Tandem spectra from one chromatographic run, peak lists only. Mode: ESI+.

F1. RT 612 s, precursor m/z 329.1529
329.1556 | 1.000
327.3537 | 0.109
327.1898 | 0.068
327.1486 | 0.093
299.9904 | 0.064
286.1677 | 0.061
286.1051 | 0.077
255.1282 | 0.132
238.0098 | 0.090
225.0743 | 0.061
223.1024 | 0.106
213.9723 | 0.103
207.1221 | 0.148
195.9604 | 0.061
190.9011 | 0.061
183.0618 | 0.164
179.0679 | 0.084
165.0570 | 0.087
123.0412 | 0.199
91.9792 | 0.090
90.9755 | 0.222
83.0094 | 0.096

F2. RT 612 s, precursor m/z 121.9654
121.9663 | 1.000
83.0634 | 0.132

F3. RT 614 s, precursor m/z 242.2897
215.1277 | 0.311
202.1337 | 0.284
195.9735 | 1.000
187.1200 | 0.243
187.0941 | 0.297
161.1097 | 0.311
158.9693 | 0.365
116.9586 | 0.284
90.9757 | 0.351
87.9751 | 0.311

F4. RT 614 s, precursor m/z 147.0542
133.9575 | 0.112
123.9634 | 1.000
121.9632 | 0.036

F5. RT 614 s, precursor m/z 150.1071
134.0686 | 0.511
123.0886 | 0.733
92.0472 | 0.444
91.0558 | 1.000
80.9452 | 0.489

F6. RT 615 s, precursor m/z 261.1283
261.1307 | 1.000
249.0945 | 0.028
241.2756 | 0.038
220.1344 | 0.046
196.9867 | 0.050
191.1225 | 0.031
172.1107 | 0.041
161.0918 | 0.035
158.9657 | 0.102
148.0172 | 0.060
133.1007 | 0.043
126.0278 | 0.114
123.9371 | 0.030
92.9789 | 0.038
91.9842 | 0.050
90.9717 | 0.091

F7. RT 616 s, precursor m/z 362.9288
361.2109 | 0.093
361.1497 | 0.322
359.2395 | 0.056
325.1396 | 0.069
317.1653 | 0.066
316.9603 | 0.059
314.9754 | 0.074
305.2135 | 0.077
303.1411 | 0.069
296.9917 | 0.072
296.0941 | 0.085
251.1281 | 0.056
245.1061 | 0.056
226.9535 | 1.000
191.0250 | 0.064
170.0314 | 0.088
162.9953 | 0.064
158.9638 | 0.346
147.0168 | 0.053
117.1137 | 0.069
115.0735 | 0.066
90.9758 | 0.535

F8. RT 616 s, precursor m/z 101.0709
101.0709 | 1.000
83.0851 | 0.111

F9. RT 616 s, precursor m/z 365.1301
363.2477 | 0.145
363.1947 | 0.325
363.1538 | 0.291
317.1690 | 0.179
307.2232 | 0.154
307.1500 | 0.145
295.8974 | 0.197
280.9916 | 0.171
277.1424 | 0.316
251.1044 | 0.197
235.0525 | 0.231
233.0314 | 0.137
230.9930 | 0.162
227.2198 | 0.205
226.9510 | 1.000
220.1117 | 0.197
198.9796 | 0.145
193.0807 | 0.325
163.0462 | 0.256
158.9639 | 0.590
90.9754 | 0.650
90.9555 | 0.197

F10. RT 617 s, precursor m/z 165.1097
165.1121 | 0.395
149.0876 | 0.041
147.0903 | 0.116
125.0701 | 0.099
124.0865 | 1.000
123.0755 | 0.046
83.0587 | 0.036

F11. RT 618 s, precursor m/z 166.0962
166.0971 | 1.000
148.0871 | 0.029
125.0864 | 0.067
125.0692 | 0.045
124.0868 | 0.666
123.0946 | 0.023

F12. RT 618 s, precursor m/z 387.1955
385.2551 | 1.000
385.2062 | 0.331
385.1635 | 0.351
385.1189 | 0.169
385.0103 | 0.162
341.1989 | 0.286
318.2091 | 0.169
300.9623 | 0.221
297.1524 | 0.201
273.0971 | 0.195
253.1481 | 0.143
252.9400 | 0.136
241.9720 | 0.208
237.1492 | 0.136
234.0322 | 0.136
192.1891 | 0.156
190.9735 | 0.188
151.9970 | 0.253
148.0127 | 0.130
137.0628 | 0.169
109.0600 | 0.136
100.1053 | 0.188

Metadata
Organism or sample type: Homo sapiens
MS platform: impact
Preparation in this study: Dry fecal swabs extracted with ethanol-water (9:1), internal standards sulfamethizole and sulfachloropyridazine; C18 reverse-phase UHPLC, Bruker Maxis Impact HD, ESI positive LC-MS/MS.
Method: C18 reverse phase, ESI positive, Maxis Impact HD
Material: feces
Time: day 18
Extract: ethanol-water (9:1)
Clinical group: healthy
Data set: Malawi Legume Study
